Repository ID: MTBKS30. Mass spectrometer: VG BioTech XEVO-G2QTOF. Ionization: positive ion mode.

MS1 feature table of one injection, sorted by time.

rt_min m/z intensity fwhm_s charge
6.53 527.244 4.0e2 2 1
6.53 409.272 3.6e2 2 -
6.53 535.226 2.9e2 7 -
6.53 91.503 1.4e2 6 -
6.53 995.587 1.4e2 3 -
6.54 158.002 4.8e2 22 -
6.54 294.198 3.1e2 6 -
6.54 110.021 2.9e2 9 -
6.54 284.615 2.1e2 6 -
6.54 555.346 1.8e2 4 -
6.54 182.960 1.4e2 8 -
6.55 923.529 3.8e2 4 1
6.55 941.554 3.5e2 6 -
6.55 959.555 2.6e2 6 1
6.55 111.521 2.5e2 5 -
6.55 149.931 1.4e2 6 -
6.55 541.324 1.3e2 5 -
6.59 509.231 5.9e2 5 1
6.59 469.267 4.2e2 8 -
6.59 517.341 2.0e2 6 -
6.59 530.313 1.7e2 8 -
6.59 541.324 1.3e2 5 -
6.60 567.228 3.3e2 4 -
6.60 434.244 1.8e2 4 -
6.60 295.216 1.4e2 5 -
6.61 415.231 2.9e2 2 -
6.61 171.142 1.8e2 7 -
6.61 502.281 1.8e2 3 -
6.61 285.184 1.7e2 6 -
6.61 449.224 1.4e2 6 -
6.61 113.016 1.5e2 16 -
6.62 90.501 1.4e2 8 -
6.62 143.039 1.4e2 9 -
6.62 365.145 4.8e2 3 1
6.62 433.237 4.8e2 2 -
6.62 472.271 2.3e2 3 -
6.62 163.040 1.6e2 5 -
6.62 153.011 1.5e2 2 -
6.62 102.012 1.4e2 3 -
6.62 483.242 1.3e2 3 -
6.62 507.220 2.8e2 2 -
6.62 111.522 2.6e2 3 -
6.62 439.275 2.1e2 2 -
6.62 147.931 1.6e2 2 -
6.62 186.979 1.4e2 3 -
6.63 311.204 1.5e2 3 -
6.63 209.155 1.5e2 4 -
6.64 158.005 4.1e2 8 -
6.64 509.229 2.8e2 2 -
6.64 188.957 1.8e2 24 -
6.64 465.232 1.7e2 2 -
6.64 171.151 1.6e2 4 -
6.64 486.280 3.4e2 5 -
6.64 167.143 1.8e2 2 -
6.64 434.246 1.7e2 2 -
6.65 589.179 2.1e2 1 -
6.65 417.237 1.8e2 4 -
6.65 91.505 1.6e2 2 -
6.65 507.213 3.8e2 3 -
6.65 514.317 3.7e2 3 -
6.65 184.985 3.0e2 3 -
6.65 439.283 2.3e2 2 -
6.66 516.336 2.6e2 3 -
6.66 487.289 2.5e2 3 -
6.66 509.237 2.4e2 3 -
6.66 515.320 2.0e2 3 -
6.66 527.244 1.7e2 3 -
6.66 506.315 1.6e2 3 -
6.66 381.136 2.9e2 4 -
6.66 489.232 2.7e2 3 -
6.66 293.198 2.6e2 5 -
6.66 534.344 1.8e2 3 -
6.67 284.172 2.1e2 3 -
6.67 139.987 2.0e2 20 -
6.67 470.250 2.0e2 3 -
6.68 171.139 1.9e2 2 -
6.68 472.266 1.3e2 4 -
6.68 169.977 2.7e2 15 -
6.68 130.007 2.3e2 5 -
6.68 153.124 1.4e2 7 -
6.69 470.271 2.3e2 6 -
6.69 533.341 1.6e2 4 -
6.69 365.142 1.3e2 2 -
6.70 504.288 4.8e2 5 1
6.70 532.329 4.4e2 5 -
6.70 788.316 3.2e2 3 -
6.70 265.168 3.0e2 4 -
6.70 567.237 1.7e2 6 -
6.73 273.223 4.1e2 6 -
6.73 231.048 2.7e2 5 -
6.73 290.089 2.0e2 5 -
6.73 671.340 1.5e2 7 -
6.75 255.211 6.0e2 6 -
6.75 517.214 2.3e2 6 -
6.75 125.094 1.9e2 8 -
6.75 195.993 1.6e2 8 -
6.75 789.347 1.4e2 6 -
6.75 395.146 1.3e2 5 -
6.75 834.447 1.3e2 7 -
6.76 517.233 3.2e2 4 -
